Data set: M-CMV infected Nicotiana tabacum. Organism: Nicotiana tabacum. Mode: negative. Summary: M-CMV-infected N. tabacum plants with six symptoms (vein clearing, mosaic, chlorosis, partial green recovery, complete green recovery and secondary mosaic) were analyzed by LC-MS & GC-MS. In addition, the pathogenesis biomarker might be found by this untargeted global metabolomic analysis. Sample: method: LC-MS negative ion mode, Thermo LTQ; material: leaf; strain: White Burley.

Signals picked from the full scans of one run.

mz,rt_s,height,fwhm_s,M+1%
191.0,33,9.5e5,2,6
95.1,33,4.6e4,5,-
382.6,33,7.3e3,2,20
173.1,34,3.2e4,2,-
391.1,34,8.8e3,2,19
288.9,35,4.0e4,3,-
259.0,36,2.0e4,3,-
333.1,36,7.5e3,3,-
233.0,36,6.7e3,4,-
203.0,36,6.4e3,4,-
132.9,36,3.8e6,3,4
194.8,36,2.4e5,2,3
230.9,36,1.1e5,2,-
117.1,36,9.4e4,3,-
266.8,36,9.2e4,2,7
275.0,36,8.0e4,3,10
115.1,36,7.6e4,3,-
103.1,36,3.8e4,3,-
274.0,36,2.2e4,3,-
357.0,36,1.6e4,3,-
292.8,36,1.2e4,2,-
304.9,36,1.1e4,3,-
392.9,36,7.7e3,3,-
144.9,36,6.3e4,2,-
207.0,36,1.0e4,3,-
146.0,37,2.2e5,2,16
230.0,37,1.3e4,1,-
307.0,37,9.5e3,3,-
244.0,37,9.4e3,2,-
409.0,37,7.3e3,2,-
97.0,37,3.3e5,3,-
208.9,37,9.3e4,2,9
193.0,37,1.4e4,2,-
171.0,37,1.1e4,2,-
270.9,37,1.1e4,1,-
268.8,37,1.0e4,2,-
346.1,37,8.3e3,2,-
360.1,37,7.2e3,4,-
279.1,37,6.6e3,2,-
346.9,37,6.3e3,4,-
343.0,37,6.1e3,2,-
404.9,37,5.7e3,4,-
134.9,38,5.4e5,2,7
98.9,38,1.0e5,2,-
105.0,38,5.6e4,2,-
81.0,38,5.2e4,2,-
108.9,38,2.1e4,2,-
83.0,38,1.9e4,2,-
111.0,38,1.7e4,2,-
226.9,38,1.4e4,2,-
282.9,38,1.3e4,1,-
249.0,38,1.0e4,2,-
229.0,38,8.2e3,2,-
252.9,38,8.0e3,2,-
383.0,38,7.6e3,2,-
247.0,38,7.2e3,3,-
184.0,38,6.9e3,2,-
201.1,38,6.5e3,2,-
175.0,38,6.3e3,3,-
385.0,38,6.3e3,1,-
206.1,38,5.5e3,2,-
141.0,38,5.3e3,1,-
291.0,38,5.3e3,2,-
234.8,38,1.8e4,2,-
308.9,38,1.1e4,2,-
198.0,38,1.0e4,2,-
254.0,38,5.9e3,3,-
220.0,38,5.4e3,2,-
310.9,38,5.4e3,2,-
235.9,39,2.8e4,2,-
236.9,39,1.6e4,2,-
336.8,39,1.4e4,2,-
137.9,39,1.4e4,2,-
292.1,39,9.8e3,2,-
337.9,39,8.8e3,2,-
309.9,39,7.7e3,3,-
239.0,39,6.5e3,2,-
237.9,39,6.0e3,2,-
436.7,39,5.6e3,3,-
162.9,39,2.1e5,2,6
161.9,39,1.1e5,2,-
263.8,39,3.6e4,2,15
262.8,39,3.4e4,2,-
261.8,39,2.7e4,2,-
260.8,39,2.2e4,3,-
362.7,39,1.7e4,2,-
363.7,39,1.5e4,2,-
131.1,39,1.4e4,4,-
108.0,39,1.3e4,3,-
465.8,39,1.1e4,2,33
361.7,39,1.0e4,3,-
400.7,39,9.5e3,2,-
361.0,39,8.2e3,3,-
501.6,39,6.9e3,2,-
336.1,39,6.5e3,3,-
502.8,39,6.3e3,2,48
437.7,39,6.1e3,2,-
566.7,39,5.9e3,2,40
538.6,39,5.8e3,2,40
438.8,39,5.4e3,3,-
399.7,39,5.4e3,2,-
500.6,39,5.1e3,2,-
123.9,39,2.1e5,3,-
125.0,39,4.3e4,3,6
463.7,39,6.4e3,2,-
398.6,39,6.3e3,2,-
244.9,40,1.4e4,4,-
246.0,40,1.3e4,2,-
249.1,40,1.0e5,2,9
145.1,40,7.9e4,3,-
118.1,40,2.4e4,2,-
286.0,40,2.0e4,3,-
370.0,40,1.5e4,3,-
268.0,40,1.4e4,2,-
305.1,40,1.4e4,2,14
377.7,40,1.2e4,3,26
285.2,40,1.0e4,2,-
287.0,40,8.2e3,2,-
322.1,40,8.1e3,3,31
369.0,40,6.0e3,3,-
349.0,40,5.6e3,5,36
318.2,40,5.4e3,3,-
329.1,40,5.0e3,2,-
186.1,41,4.4e5,2,8
185.2,41,1.7e5,2,-
191.0,41,1.3e5,2,-
373.1,41,9.2e4,2,23
232.1,41,5.7e4,2,17
332.2,41,4.6e4,2,17
184.2,41,4.3e4,2,-
222.1,41,3.9e4,2,-
372.3,41,3.4e4,2,-
411.1,41,2.7e4,2,19
404.1,41,2.2e4,3,24
149.1,41,2.1e4,6,12
224.1,41,2.0e4,3,-
325.1,41,1.8e4,2,23
365.1,41,1.8e4,4,-
167.1,41,1.5e4,3,-
129.1,41,1.3e4,7,-
248.1,41,1.2e4,3,-
410.1,41,1.1e4,2,-
168.2,41,1.0e4,3,-
358.4,41,8.2e3,2,-
221.1,41,7.2e3,3,-
183.2,41,6.9e3,3,-
148.2,41,6.6e3,3,-
219.0,41,6.2e3,12,-
409.1,41,5.9e3,2,-
104.1,41,5.7e3,6,-
270.1,41,5.0e3,3,-
83.0,41,5.0e3,2,-
366.1,41,6.7e4,2,35
225.0,41,3.5e4,2,23
89.1,41,3.3e4,7,13
215.1,41,3.2e4,2,12
359.0,41,2.4e4,2,-
217.1,41,1.4e4,3,19
102.1,41,1.4e4,8,-
341.2,41,1.3e4,2,35
88.1,41,1.2e4,7,-
231.1,41,1.2e4,3,-
371.1,41,1.1e4,3,-
166.2,41,1.0e4,5,-
92.1,41,6.3e3,117,-
403.0,41,5.9e3,4,-
179.1,42,4.1e5,3,7
133.0,42,7.5e4,6,-
242.1,42,5.6e4,4,11
119.0,42,1.7e4,19,-
143.2,42,1.5e4,2,-
397.0,42,7.0e3,3,27
87.0,42,3.9e4,3,-
278.9,42,1.6e4,4,17
207.9,42,1.1e4,2,-
315.1,42,6.8e3,3,-
175.1,43,2.8e4,2,-
173.1,43,8.0e3,5,-
121.1,43,7.8e3,24,-
103.0,43,1.7e4,4,-
364.1,43,8.7e3,3,-
128.1,43,8.1e3,3,-
90.4,43,5.5e3,4,-
161.0,43,9.0e4,11,-
154.1,43,5.4e3,3,-
91.0,44,4.3e4,8,-
355.1,44,7.1e3,3,-
137.1,44,7.1e3,4,-
260.2,44,6.6e3,5,-
200.9,44,6.2e3,8,-
453.2,45,1.8e4,3,23
114.1,45,1.5e4,3,-
259.0,45,7.4e3,3,-
415.2,45,6.1e4,3,19
437.2,45,7.9e3,4,46
461.1,45,5.1e3,2,-
253.0,46,3.0e4,2,18
158.1,47,1.3e4,3,-
284.1,47,6.1e3,2,-
188.1,48,1.3e4,2,21
